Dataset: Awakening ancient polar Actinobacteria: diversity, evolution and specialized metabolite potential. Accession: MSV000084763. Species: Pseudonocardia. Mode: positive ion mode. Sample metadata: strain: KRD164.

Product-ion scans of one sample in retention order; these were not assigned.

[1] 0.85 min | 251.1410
98.9844 (10)
143.8650 (8)
147.0810 (16)
148.0776 (53)
171.8598 (7)
186.0941 (10)
203.1068 (22)
204.1036 (100)
224.0917 (12)
232.1266 (8)

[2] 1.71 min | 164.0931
50.9023 (7)
58.9140 (8)
90.0025 (7)
136.0755 (23)
137.0047 (7)
164.0930 (100)

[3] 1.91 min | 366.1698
104.0705 (5)
115.8536 (3)
122.0814 (82)
143.8729 (3)
169.9175 (3)
180.1415 (3)
181.0974 (10)
207.8043 (4)
245.0954 (100)
284.0658 (8)

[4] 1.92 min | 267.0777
111.1105 (3)
136.0619 (9)
164.0499 (5)
203.0790 (100)
204.0825 (7)
207.7955 (5)
221.0896 (14)
241.0663 (4)
259.0783 (3)
261.0929 (10)

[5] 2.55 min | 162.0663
60.9270 (31)
61.9849 (33)
80.9341 (30)
86.9087 (30)
89.9698 (47)
111.8473 (28)
120.0557 (100)
125.9131 (38)
132.0356 (30)
162.0667 (82)

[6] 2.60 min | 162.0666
57.8923 (34)
89.9708 (70)
114.9175 (41)
128.1068 (43)
134.0816 (49)
153.0641 (100)
162.0670 (67)

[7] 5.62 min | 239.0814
65.9786 (4)
89.9684 (5)
120.0190 (4)
124.9863 (4)
137.9886 (4)
160.1273 (4)
207.8005 (6)
211.0865 (100)
212.0904 (7)
229.9531 (4)

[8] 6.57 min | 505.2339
284.0663 (6)
295.0656 (3)
303.1220 (7)
313.1065 (35)
331.1170 (100)
332.1208 (10)
354.1325 (3)
389.7547 (5)
418.7093 (3)
472.6789 (3)

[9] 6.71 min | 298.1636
96.1035 (2)
103.0968 (2)
128.0834 (3)
147.0286 (2)
180.0995 (100)
181.1024 (7)
198.0883 (2)
198.1103 (3)
201.0500 (2)
284.0657 (10)

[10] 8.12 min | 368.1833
122.0814 (100)
125.0053 (6)
207.7940 (10)
249.9970 (8)
284.0660 (20)
290.2655 (6)
323.1136 (22)
340.0971 (12)
358.1068 (19)
358.9106 (6)

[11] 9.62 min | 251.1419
89.9709 (10)
104.0709 (13)
147.0813 (13)
148.0776 (68)
151.0383 (12)
174.0547 (13)
186.0930 (13)
203.1074 (22)
204.1039 (100)
216.1028 (9)

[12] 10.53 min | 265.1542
89.9668 (8)
90.9938 (5)
143.8540 (8)
177.0546 (100)
185.9896 (5)
195.1604 (5)
215.1657 (5)
239.9818 (6)
257.2964 (6)
257.3214 (5)

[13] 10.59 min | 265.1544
71.0166 (8)
89.9665 (11)
125.0903 (6)
125.9057 (7)
177.0547 (100)
182.0731 (6)
202.9288 (9)
207.1293 (6)
212.8351 (7)
237.8798 (7)

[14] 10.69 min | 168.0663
84.9599 (100)
102.9705 (7)
125.9865 (41)
143.9970 (41)
162.0077 (7)
168.0657 (4)

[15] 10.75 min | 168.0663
84.9598 (100)
102.9704 (5)
125.9864 (39)
143.9969 (40)
162.0076 (6)
168.0658 (3)

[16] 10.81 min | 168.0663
84.9598 (100)
102.9703 (7)
125.9863 (44)
143.9968 (40)
162.0075 (7)
168.0657 (4)

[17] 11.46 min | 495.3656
207.7995 (6)
216.1595 (9)
238.1803 (100)
256.1909 (97)
284.0660 (14)
320.2585 (17)
338.2690 (69)
356.2794 (52)
374.2896 (17)
389.7979 (13)

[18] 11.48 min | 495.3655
125.9020 (7)
216.1596 (16)
238.1803 (100)
256.1908 (89)
284.0661 (17)
320.2583 (19)
338.2693 (71)
356.2794 (59)
374.2904 (17)
389.7775 (12)

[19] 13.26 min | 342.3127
89.9654 (8)
100.0761 (9)
151.8762 (7)
207.8041 (9)
226.2171 (100)
227.2202 (10)
243.2435 (13)
257.2847 (7)
284.0668 (18)
314.1870 (81)

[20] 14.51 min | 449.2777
137.0461 (100)
207.8196 (5)
274.3321 (4)
277.2161 (18)
284.0663 (11)
295.2270 (39)
329.7136 (4)
389.7941 (8)
408.8799 (3)
413.2502 (3)

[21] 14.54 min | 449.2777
137.0461 (100)
207.8176 (5)
277.2163 (14)
284.0660 (13)
295.2267 (39)
296.2292 (6)
316.2661 (4)
329.7292 (4)
389.7178 (6)
389.7655 (9)

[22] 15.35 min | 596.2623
284.0660 (20)
389.7612 (14)
523.2332 (79)
524.2367 (28)
536.2403 (14)
537.2488 (100)
537.7949 (9)
538.2526 (33)
551.2642 (23)
581.2390 (13)

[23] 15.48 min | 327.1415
89.9649 (7)
104.8974 (5)
131.0726 (5)
143.0667 (5)
209.0791 (16)
223.0943 (20)
227.0892 (100)
241.1046 (7)
257.2834 (6)
284.0660 (18)

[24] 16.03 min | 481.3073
169.0762 (100)
207.8028 (13)
277.2170 (7)
284.0670 (23)
329.7417 (11)
373.4079 (8)
389.7576 (10)
389.7738 (14)
389.8040 (10)
448.8153 (11)

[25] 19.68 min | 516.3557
204.1246 (4)
207.8282 (4)
257.1910 (3)
284.0658 (13)
373.4308 (4)
389.7016 (5)
389.7384 (4)
448.2917 (100)
448.8291 (4)
449.2943 (21)

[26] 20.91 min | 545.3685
207.7630 (5)
207.8291 (5)
284.0659 (10)
329.8218 (4)
389.7132 (6)
389.7654 (5)
418.6630 (4)
448.9237 (6)
503.3187 (100)
504.3208 (23)

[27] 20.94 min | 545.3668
207.8361 (4)
257.3074 (4)
284.0659 (12)
284.8511 (4)
373.4394 (5)
389.7327 (4)
389.7920 (9)
418.6660 (5)
503.3185 (100)
504.3224 (23)

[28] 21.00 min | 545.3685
207.8247 (4)
234.7638 (3)
257.1950 (4)
284.0659 (11)
389.7712 (7)
392.4120 (4)
418.6969 (5)
448.8870 (4)
503.3180 (100)
504.3201 (28)

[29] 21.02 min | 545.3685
207.8257 (5)
257.2868 (5)
279.8583 (4)
284.0663 (13)
389.7682 (13)
418.7017 (5)
472.6726 (7)
503.3181 (100)
504.3211 (26)
505.3286 (5)

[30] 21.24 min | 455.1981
284.0660 (9)
320.1433 (18)
334.1594 (12)
338.1537 (29)
351.1837 (9)
378.1488 (40)
379.1521 (10)
395.1522 (11)
396.1591 (100)
397.1629 (23)
